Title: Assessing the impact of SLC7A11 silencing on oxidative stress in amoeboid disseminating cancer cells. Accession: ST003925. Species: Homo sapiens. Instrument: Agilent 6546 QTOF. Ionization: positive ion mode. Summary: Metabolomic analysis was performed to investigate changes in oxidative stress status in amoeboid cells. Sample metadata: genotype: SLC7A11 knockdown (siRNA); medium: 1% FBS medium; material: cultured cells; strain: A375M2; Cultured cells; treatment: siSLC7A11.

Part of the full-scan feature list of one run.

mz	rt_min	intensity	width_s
550.428	14.66	3.7e4	5
406.199	14.69	1.2e5	5
345.084	14.73	5.0e4	7
320.256	14.74	1.3e5	5
147.079	14.74	4.0e4	5
336.251	14.76	5.5e4	5
257.134	14.88	1.6e5	7
274.272	14.88	5.3e4	5
213.144	14.89	1.1e5	6
313.355	14.89	2.9e4	8
355.366	14.91	2.6e5	8
338.339	14.91	3.2e4	8
423.366	14.94	1.5e5	6
318.298	14.96	5.1e4	5
523.176	14.98	1.1e5	6
339.371	15.08	1.4e6	8
322.344	15.08	2.1e5	8
399.196	15.11	3.7e4	19
505.330	15.11	3.2e4	14
249.219	15.13	3.5e4	13
351.134	15.33	7.9e4	7
373.116	15.33	3.2e4	6
397.180	15.36	3.4e4	12
288.287	15.38	5.4e4	5
648.222	15.39	2.9e4	6
244.262	15.41	3.1e4	5
261.222	15.44	6.3e4	5
288.288	15.63	4.1e4	5
214.251	15.64	1.4e5	6
648.223	15.66	2.9e5	5
664.196	15.66	3.8e4	5
431.091	15.69	6.4e4	5
453.073	15.69	3.5e4	5
230.246	15.74	4.1e4	5
273.089	15.86	6.8e4	6
355.329	15.88	3.3e4	7
158.153	16.01	5.7e4	6
342.371	16.03	4.4e4	5
648.223	16.09	5.1e4	6
225.147	16.11	7.0e4	6
247.129	16.11	4.6e4	6
553.384	16.18	2.9e4	30
553.365	16.19	2.7e4	31
265.103	16.24	5.5e4	6
325.319	16.24	3.1e4	7
412.351	16.28	1.0e5	5
773.270	16.31	2.9e4	6
522.352	16.38	3.9e4	30
265.103	16.39	6.4e4	6
368.325	16.41	1.6e5	5
309.129	16.43	7.7e4	6
544.334	16.43	2.7e4	28
253.262	16.48	1.4e5	6
382.340	16.49	4.8e4	5
337.123	16.51	5.5e4	6
214.251	16.56	1.9e5	5
309.129	16.61	6.0e4	7
311.144	16.64	1.3e5	11
270.314	16.64	5.6e4	5
300.288	16.64	2.9e4	6
342.371	16.66	2.6e4	5
287.084	16.71	5.7e4	11
339.335	16.73	1.3e6	5
537.391	16.79	2.4e5	39
553.366	16.79	6.2e4	34
367.207	16.83	6.2e4	5
553.385	16.83	5.9e4	34
413.263	16.83	3.3e4	19
417.141	16.84	4.6e4	4
333.165	16.86	2.6e5	6
311.183	16.88	5.1e4	6
255.121	16.88	3.6e4	6
355.147	16.88	3.6e4	6
339.553	16.89	3.9e4	10
112.075	16.93	3.7e4	8
339.336	16.94	1.7e7	10
270.277	16.94	2.5e5	9
340.363	16.94	2.3e5	7
114.090	16.94	1.4e5	8
226.251	16.94	1.0e5	9
321.324	16.94	6.6e4	8
266.282	16.94	6.0e4	8
713.638	16.94	4.3e4	5
297.288	16.94	4.2e4	5
128.106	16.94	3.7e4	8
268.262	16.94	3.1e4	9
308.292	16.94	2.9e4	8
280.298	16.94	2.9e4	9
466.397	17.04	3.4e4	4
451.161	17.06	2.7e4	5
304.298	17.11	4.4e6	5
212.236	17.11	2.3e5	5
242.283	17.11	8.6e4	7
258.277	17.16	2.7e4	6
412.318	17.24	5.4e4	5
474.257	17.28	7.4e4	7
951.593	17.28	3.1e4	6
437.191	17.29	4.5e5	6
453.164	17.29	4.0e5	6
342.371	17.29	4.6e4	5
464.381	17.34	1.1e5	6
434.332	17.38	4.7e4	6
340.354	17.39	4.5e4	6
395.165	17.43	4.0e4	11
268.298	17.44	6.8e4	6
266.282	17.46	1.9e5	6
323.144	17.48	1.1e6	6
339.118	17.48	5.2e4	7
468.305	17.53	2.6e4	6
321.129	17.54	5.1e4	5
409.180	17.56	3.1e4	11
919.472	17.63	4.5e4	5
257.113	17.69	1.1e5	7
399.146	17.69	7.1e4	5
411.196	17.69	4.9e4	18
298.345	17.73	1.4e5	5
553.366	17.96	1.3e5	54
963.499	18.01	3.5e4	5
919.473	18.08	8.9e4	6
525.227	18.08	4.2e4	14
453.207	18.11	2.2e5	15
516.376	18.11	1.7e5	5
435.196	18.14	1.3e5	5
495.217	18.18	5.1e4	7
332.330	18.21	5.5e6	5
240.267	18.21	2.5e5	5
402.355	18.23	1.1e5	6
601.250	18.23	2.6e4	7
339.110	18.26	1.4e5	5
524.271	18.26	3.9e4	6
502.289	18.26	3.6e4	6
823.309	18.28	6.8e4	7
729.384	18.28	3.0e4	5
147.079	18.28	3.0e4	5
451.191	18.29	9.6e4	9
323.157	18.29	3.2e4	6
430.241	18.38	4.3e4	40
312.361	18.39	4.2e4	6
928.669	18.41	1.4e5	95
429.237	18.43	1.4e5	76
423.196	18.43	3.4e4	10
428.370	18.43	2.8e4	6
819.512	18.44	2.8e4	42
284.329	18.46	1.3e5	6
411.355	18.46	4.6e4	6
372.345	18.46	3.5e4	5
359.198	18.49	3.1e4	5
381.180	18.49	3.0e4	5
326.377	18.56	1.2e7	5
186.220	18.56	1.7e5	4
184.205	18.56	3.7e4	5
298.345	18.61	5.2e4	6
804.542	18.71	3.6e5	31
927.666	18.71	2.4e5	93
392.285	18.71	3.9e4	35
549.234	18.74	4.2e4	5
167.033	18.74	2.6e4	54
803.539	18.76	6.5e5	31
413.264	18.78	2.4e6	55
279.157	18.79	3.3e4	51
301.139	18.81	5.9e4	35
391.282	18.83	1.3e5	53
773.397	18.83	4.9e4	5
383.123	18.83	3.4e4	6
413.308	18.84	8.5e4	55
365.112	18.86	5.3e4	5
324.360	18.86	5.2e4	9
149.022	18.88	2.2e5	54
413.191	18.89	3.1e4	5
371.115	18.94	1.2e5	6
576.266	18.94	8.8e4	6
554.284	18.94	7.6e4	6
598.248	18.94	3.9e4	6
761.389	18.94	3.8e4	6
147.079	18.94	3.8e4	6
360.360	18.96	3.1e5	5
509.232	18.99	9.1e4	7
430.386	19.04	9.1e4	5
431.295	19.06	4.8e4	7
387.269	19.09	8.1e4	7
343.243	19.13	6.2e4	6
299.217	19.13	3.3e4	6
552.266	19.14	1.7e5	6
530.284	19.14	1.4e5	6
574.248	19.14	6.8e4	6
389.266	19.14	3.6e4	6
312.361	19.18	6.0e4	6
400.376	19.18	6.0e4	4
289.152	19.23	5.6e4	6
345.165	19.29	3.3e4	5
641.310	19.29	2.9e4	14
241.121	19.33	2.8e4	5
327.155	19.34	6.2e5	7
213.126	19.34	2.7e4	5
351.133	19.36	1.2e5	5
865.536	19.36	4.0e4	5
388.386	19.43	5.2e4	8
578.282	19.46	8.5e4	6
556.300	19.46	8.2e4	6
600.263	19.46	3.0e4	6
